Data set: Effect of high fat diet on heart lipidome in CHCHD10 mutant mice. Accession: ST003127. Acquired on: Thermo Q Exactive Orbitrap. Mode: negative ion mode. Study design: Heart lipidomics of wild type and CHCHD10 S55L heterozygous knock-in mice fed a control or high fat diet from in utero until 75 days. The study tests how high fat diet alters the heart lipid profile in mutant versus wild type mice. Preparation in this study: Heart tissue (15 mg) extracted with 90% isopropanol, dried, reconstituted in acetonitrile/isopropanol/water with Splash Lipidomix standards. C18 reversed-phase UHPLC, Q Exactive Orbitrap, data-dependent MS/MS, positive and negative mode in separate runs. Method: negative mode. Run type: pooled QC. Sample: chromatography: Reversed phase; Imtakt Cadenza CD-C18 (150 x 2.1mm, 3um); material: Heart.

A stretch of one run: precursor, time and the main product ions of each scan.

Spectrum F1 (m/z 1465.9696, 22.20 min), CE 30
55.040 53
96.006 59
108.045 62
729.482 92
784.913 100
892.409 100
1115.276 90
1463.959 88

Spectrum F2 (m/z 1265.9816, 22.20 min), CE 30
77.965 69
86.047 58
155.010 68
235.862 73
242.300 73
257.236 68
387.011 83
620.504 79
697.004 80
834.751 83
961.186 79
1154.202 81
1235.704 100

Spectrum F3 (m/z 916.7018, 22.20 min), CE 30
142.817 6
281.248 100
367.358 26
540.709 6
710.261 7
710.385 6
846.533 7
856.673 10

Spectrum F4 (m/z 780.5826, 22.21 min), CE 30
100.933 4
115.921 100
158.975 42

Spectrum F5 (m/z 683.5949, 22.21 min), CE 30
61.988 100

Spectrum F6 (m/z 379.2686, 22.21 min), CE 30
50.070 6
201.971 7
276.310 6
300.868 7
311.168 100
333.264 9

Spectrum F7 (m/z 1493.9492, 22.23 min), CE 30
55.032 11
70.023 12
78.959 18
152.996 32
221.070 15
277.218 18
279.233 100
300.879 15
534.321 17
1078.631 18

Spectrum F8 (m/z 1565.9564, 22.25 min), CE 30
50.968 17
66.085 19
91.808 100
107.982 22
141.673 20
180.841 22
263.065 23
279.233 86
360.698 23
955.303 25

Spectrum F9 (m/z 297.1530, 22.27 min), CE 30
55.927 1
183.011 8
297.153 100

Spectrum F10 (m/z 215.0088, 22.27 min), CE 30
60.895 1
74.046 1
83.014 1
92.004 1
109.029 1
144.009 1
182.860 19
215.010 100

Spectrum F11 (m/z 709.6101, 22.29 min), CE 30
61.988 100

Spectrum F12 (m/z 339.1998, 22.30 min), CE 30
73.073 1
97.905 1
183.012 6
339.200 100

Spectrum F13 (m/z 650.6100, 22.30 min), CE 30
84.967 82
133.846 91
139.104 99
293.271 93
308.087 95
381.277 100

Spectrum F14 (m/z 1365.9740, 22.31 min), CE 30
144.948 91
348.720 94
358.155 100
457.378 93

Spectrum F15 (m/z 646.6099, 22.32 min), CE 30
156.814 20
235.207 27
390.373 26
392.389 85
646.609 100

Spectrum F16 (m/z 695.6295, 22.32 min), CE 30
54.051 7
61.988 100
95.125 9
125.979 8
140.021 8
140.054 8
249.078 8
271.927 10
356.762 18
398.810 9
420.879 9
424.862 10
482.907 14
570.959 15
649.622 43

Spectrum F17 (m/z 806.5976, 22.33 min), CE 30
100.934 4
115.921 100
158.975 43
418.253 3

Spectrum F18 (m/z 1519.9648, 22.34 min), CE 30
56.080 8
68.126 7
78.959 23
91.809 46
95.512 9
112.322 11
124.617 9
135.203 10
143.992 10
149.205 10
152.996 54
180.850 9
258.155 11
279.233 100
305.873 11
704.011 12
820.072 13
959.148 12
1175.495 14
1415.821 12

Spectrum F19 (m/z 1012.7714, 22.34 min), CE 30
62.926 12
77.031 17
112.859 17
170.064 18
198.916 17
250.722 18
281.249 100
282.252 68
327.232 33
376.072 22
682.235 19
745.596 19
778.813 21
944.895 19
964.216 19
966.720 21

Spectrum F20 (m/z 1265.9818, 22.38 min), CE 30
56.953 52
151.842 66
152.950 74
1003.981 100
1178.649 84

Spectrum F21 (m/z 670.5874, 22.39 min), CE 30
51.036 47
61.988 100
159.232 52
168.596 60
373.101 70

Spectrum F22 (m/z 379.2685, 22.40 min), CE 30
67.963 16
79.032 18
140.930 21
306.057 19
311.169 100
327.982 19
333.263 67

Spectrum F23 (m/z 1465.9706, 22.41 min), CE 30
57.913 68
61.017 64
73.921 73
571.891 96
668.043 100
1308.966 97
1387.756 97

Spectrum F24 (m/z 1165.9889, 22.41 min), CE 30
67.033 68
69.074 62
71.057 70
129.159 74
136.001 85
351.654 100

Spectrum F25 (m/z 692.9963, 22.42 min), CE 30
235.206 16
237.223 6
261.223 4
263.237 4
264.236 3
338.772 4
347.333 4
349.347 12
354.766 42
366.375 5
370.760 4
380.817 15
390.373 19
391.377 4
392.390 44
393.392 5
396.812 20
408.383 4
411.800 5
412.806 5
422.863 20
438.860 16
453.846 3
466.854 11
480.907 53
496.904 24
568.957 32
616.596 9
646.510 3
646.616 100
647.617 31

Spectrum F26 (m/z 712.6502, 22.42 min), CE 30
60.042 5
61.988 86
155.877 7
255.234 8
267.233 36
332.320 7
366.373 9
367.356 14
392.388 10
408.387 10
410.032 8
410.400 30
422.400 37
636.820 8
666.643 100

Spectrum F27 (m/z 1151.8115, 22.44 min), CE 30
71.147 17
75.788 17
110.668 15
124.380 18
146.556 19
283.265 100
303.233 24

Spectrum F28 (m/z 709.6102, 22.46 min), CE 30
61.988 100
79.975 3
126.832 3

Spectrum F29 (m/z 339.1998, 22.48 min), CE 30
79.004 1
163.113 1
183.012 7
202.032 1
339.200 100

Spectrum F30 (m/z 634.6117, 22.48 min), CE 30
89.944 14
237.222 22
354.764 50
378.374 100
422.864 72
424.174 15
519.020 13
620.589 16
634.616 100

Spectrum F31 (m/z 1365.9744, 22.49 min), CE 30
50.052 64
166.972 98
248.900 87
355.721 94
557.553 95
843.224 100
1054.542 98
1222.265 100

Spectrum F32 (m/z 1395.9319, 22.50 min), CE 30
70.010 4
78.959 20
103.082 4
152.996 48
217.918 4
227.202 21
279.233 100
306.083 4
415.227 5
645.692 5
931.649 6

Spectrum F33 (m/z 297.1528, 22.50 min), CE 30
183.012 4
210.939 2
297.153 100

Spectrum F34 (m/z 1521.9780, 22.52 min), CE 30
78.959 28
152.996 46
279.233 100
305.249 22
415.227 15
424.892 3
743.467 3

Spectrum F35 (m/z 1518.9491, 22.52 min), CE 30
62.895 10
66.508 9
84.951 10
91.804 25
91.810 53
102.236 9
152.996 22
190.428 12
261.350 10
279.233 100
958.653 12
964.839 14

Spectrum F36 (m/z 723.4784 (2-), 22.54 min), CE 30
61.988 11
152.996 6
267.992 3
279.233 100
280.237 13
403.966 3
415.227 4

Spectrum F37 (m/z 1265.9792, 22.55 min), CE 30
82.082 80
87.083 70
100.059 76
117.011 100
524.121 87
930.835 88
1191.887 96

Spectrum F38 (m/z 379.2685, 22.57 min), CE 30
54.068 44
61.060 41
122.144 50
166.003 51
333.263 100

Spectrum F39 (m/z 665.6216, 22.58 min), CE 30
55.222 76
93.185 86
133.707 82
161.223 73
171.966 86
178.506 83
213.588 82
506.870 100
507.625 88

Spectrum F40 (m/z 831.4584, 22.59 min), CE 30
78.959 22
87.043 5
152.996 25
195.104 6
242.090 5
279.233 100
346.241 5
385.929 5
415.227 7
